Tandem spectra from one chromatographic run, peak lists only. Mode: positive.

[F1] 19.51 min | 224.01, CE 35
(182.76 100.0)
(207.05 92.4)
(59.04 9.8)
(200.89 9.4)
(208.09 7.3)
(144.93 6.0)

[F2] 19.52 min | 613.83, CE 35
(586.14 100.0)
(596.38 73.1)
(356.47 22.1)

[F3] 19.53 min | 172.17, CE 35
(130.87 100.0)
(154.10 26.6)
(96.85 7.9)
(73.95 7.2)
(160.23 5.1)

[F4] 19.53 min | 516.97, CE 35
(353.42 100.0)

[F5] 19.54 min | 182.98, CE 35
(141.91 100.0)

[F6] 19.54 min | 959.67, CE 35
(941.48 100.0)

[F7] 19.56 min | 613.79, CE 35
(359.67 100.0)

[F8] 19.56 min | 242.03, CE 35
(200.94 100.0)
(110.48 37.8)
(123.04 22.9)
(224.05 11.3)

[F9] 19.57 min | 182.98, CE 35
(141.82 100.0)

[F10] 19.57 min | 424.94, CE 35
(368.04 100.0)
(212.08 65.7)
(409.17 52.7)
(406.03 35.6)
(408.22 24.8)
(374.94 18.8)
(251.27 18.8)
(338.02 17.3)

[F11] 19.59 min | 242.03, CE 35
(200.89 100.0)
(210.11 17.5)
(109.03 13.5)
(127.50 10.4)
(153.89 8.8)
(206.14 6.5)

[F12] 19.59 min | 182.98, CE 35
(141.87 100.0)

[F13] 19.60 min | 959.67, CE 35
(449.28 100.0)
(798.73 60.5)

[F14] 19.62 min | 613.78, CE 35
(552.90 100.0)
(514.90 81.3)

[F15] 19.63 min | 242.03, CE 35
(200.88 100.0)
(221.45 7.1)
(215.14 4.1)

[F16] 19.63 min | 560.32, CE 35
(551.39 100.0)
(514.74 67.4)
(528.74 43.4)
(513.94 33.8)
(560.55 18.9)
(515.72 18.9)
(158.35 13.6)

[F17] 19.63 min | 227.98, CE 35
(186.95 100.0)
(190.80 14.7)
(192.28 7.5)

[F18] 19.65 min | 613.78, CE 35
(220.49 100.0)
(275.88 13.0)

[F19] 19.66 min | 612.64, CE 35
(354.62 100.0)

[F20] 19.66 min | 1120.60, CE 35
(1120.14 100.0)

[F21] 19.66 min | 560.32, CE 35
(541.52 100.0)
(531.57 79.3)
(513.94 64.1)
(480.70 32.9)

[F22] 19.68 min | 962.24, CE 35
(693.29 100.0)

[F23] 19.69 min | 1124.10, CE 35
(425.38 100.0)
(751.03 16.7)

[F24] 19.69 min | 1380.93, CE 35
(1128.20 100.0)
(752.73 86.3)
(719.14 72.8)
(1200.08 34.3)

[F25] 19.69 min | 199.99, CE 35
(158.92 100.0)
(110.93 5.4)
(181.17 4.8)
(169.39 4.1)

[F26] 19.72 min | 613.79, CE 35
(595.77 100.0)

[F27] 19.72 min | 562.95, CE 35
(546.12 100.0)

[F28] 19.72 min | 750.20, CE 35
(351.89 100.0)
(353.18 25.8)

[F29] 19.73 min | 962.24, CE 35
(638.37 100.0)
(934.84 52.0)
(579.04 40.7)
(482.55 27.5)

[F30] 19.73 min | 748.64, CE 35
(748.63 100.0)
(718.59 46.5)
(708.48 27.5)
(729.78 16.2)

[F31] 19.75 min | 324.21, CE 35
(268.15 100.0)

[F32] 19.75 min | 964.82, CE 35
(813.04 100.0)

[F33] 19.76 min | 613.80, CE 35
(473.25 100.0)

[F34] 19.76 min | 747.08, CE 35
(738.76 100.0)
(572.34 14.2)

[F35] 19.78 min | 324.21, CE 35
(268.15 100.0)

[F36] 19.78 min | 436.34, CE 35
(390.96 100.0)
(419.63 8.0)
(351.35 5.9)
(392.93 5.3)
(278.97 4.6)
(260.67 4.2)

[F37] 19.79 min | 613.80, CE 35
(537.11 100.0)
(546.17 58.1)
(473.24 54.7)
(554.74 27.1)
(567.66 23.9)

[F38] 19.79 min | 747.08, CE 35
(365.42 100.0)

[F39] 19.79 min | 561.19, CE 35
(561.32 100.0)
(514.94 99.9)
(525.53 97.7)
(488.22 64.6)
(518.89 52.6)
(539.33 47.9)
(537.88 47.9)
(470.91 17.2)

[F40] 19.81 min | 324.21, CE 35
(268.21 100.0)

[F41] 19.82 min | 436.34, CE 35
(391.13 100.0)
(390.07 6.9)
(415.96 5.3)

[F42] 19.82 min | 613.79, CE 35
(233.21 100.0)
(414.61 40.7)

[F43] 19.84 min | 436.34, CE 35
(391.05 100.0)
(378.24 6.8)

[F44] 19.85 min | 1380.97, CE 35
(975.77 100.0)
(1338.81 38.3)
(1258.78 34.4)
(1002.04 26.4)
(947.12 21.3)
(576.67 15.1)

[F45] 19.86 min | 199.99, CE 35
(158.91 100.0)
(182.06 17.5)
(136.07 7.6)
(97.96 5.2)
(137.00 4.7)

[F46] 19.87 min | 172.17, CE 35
(130.98 100.0)
(126.00 21.7)
(111.97 18.4)
(127.84 6.0)

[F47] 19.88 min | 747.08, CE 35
(703.42 100.0)
(400.83 5.9)

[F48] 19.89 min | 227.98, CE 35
(186.93 100.0)
(108.95 4.4)

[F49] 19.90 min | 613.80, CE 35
(468.55 100.0)
(572.70 79.9)
(177.92 64.1)
(416.12 45.8)
(241.76 40.5)
(236.22 34.3)
(285.97 20.2)

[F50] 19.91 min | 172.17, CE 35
(130.76 100.0)
(125.89 34.3)
(86.93 9.9)
(153.87 9.9)

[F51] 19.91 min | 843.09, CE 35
(780.53 100.0)

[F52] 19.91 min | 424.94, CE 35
(189.36 100.0)
(364.98 79.8)
(379.42 69.8)
(360.88 42.0)
(404.57 31.4)

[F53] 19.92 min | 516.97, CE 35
(498.28 100.0)
(475.51 82.4)
(481.12 36.4)
(303.38 36.3)
(341.84 26.5)

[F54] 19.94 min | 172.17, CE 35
(130.88 100.0)
(154.09 39.7)
(154.94 17.8)
(113.00 10.4)
(129.84 10.1)
(136.05 9.7)
(143.92 5.0)

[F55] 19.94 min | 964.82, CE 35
(668.65 100.0)
(761.60 41.6)
(513.31 36.5)

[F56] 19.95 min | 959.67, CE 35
(933.20 100.0)
(255.85 33.5)
(795.28 20.6)
(929.98 13.0)

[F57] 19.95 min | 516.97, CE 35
(516.58 100.0)
(472.83 47.6)
(475.91 29.5)

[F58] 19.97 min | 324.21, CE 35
(269.22 100.0)
(268.24 20.4)

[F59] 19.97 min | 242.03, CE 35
(200.94 100.0)
(120.64 16.8)
(224.13 6.6)
(220.18 4.5)
(218.59 4.0)

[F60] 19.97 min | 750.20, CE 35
(750.55 100.0)
(307.01 57.9)
(731.97 48.8)
(566.76 33.0)
(379.46 17.3)

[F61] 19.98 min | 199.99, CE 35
(158.91 100.0)

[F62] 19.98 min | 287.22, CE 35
(224.78 100.0)
(199.18 43.9)
(223.96 39.9)
(264.85 33.2)
(161.05 31.5)
(197.05 30.7)
(195.20 25.0)
(268.43 22.4)
(246.60 15.3)
(174.74 12.2)

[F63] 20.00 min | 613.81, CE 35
(240.91 100.0)
(596.04 92.5)
(558.83 62.5)
(523.18 56.2)
(504.52 25.0)

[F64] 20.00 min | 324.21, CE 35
(269.26 100.0)
(268.21 23.2)
(212.85 4.6)

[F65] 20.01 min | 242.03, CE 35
(200.79 100.0)
(197.32 14.8)
(149.28 12.5)
(227.45 12.5)
(224.02 9.9)
(166.48 7.5)

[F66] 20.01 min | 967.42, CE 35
(931.70 100.0)
(959.48 74.1)
(552.72 49.4)

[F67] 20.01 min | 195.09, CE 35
(138.00 100.0)
(153.80 50.0)
(157.10 37.5)
(176.90 34.8)
(80.55 11.0)
(88.67 8.9)
(179.85 5.8)
(133.20 5.0)

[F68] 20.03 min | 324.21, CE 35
(269.20 100.0)
(268.17 28.1)
(212.94 5.9)

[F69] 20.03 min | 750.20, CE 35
(536.50 100.0)

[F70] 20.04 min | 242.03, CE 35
(200.92 100.0)
(242.09 11.1)
(147.90 7.4)
(127.17 5.8)

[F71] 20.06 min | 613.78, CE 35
(470.56 100.0)

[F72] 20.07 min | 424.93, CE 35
(407.14 100.0)
(162.21 27.2)
(239.12 13.8)

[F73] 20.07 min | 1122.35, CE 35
(990.09 100.0)
(889.92 42.2)
(877.99 28.3)
(666.91 15.0)
(1122.21 11.9)
(789.75 11.0)

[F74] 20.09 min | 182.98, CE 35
(141.91 100.0)

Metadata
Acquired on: LTQ-FT (Thermo Fisher Scientific)
Run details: blank or medium control
Title: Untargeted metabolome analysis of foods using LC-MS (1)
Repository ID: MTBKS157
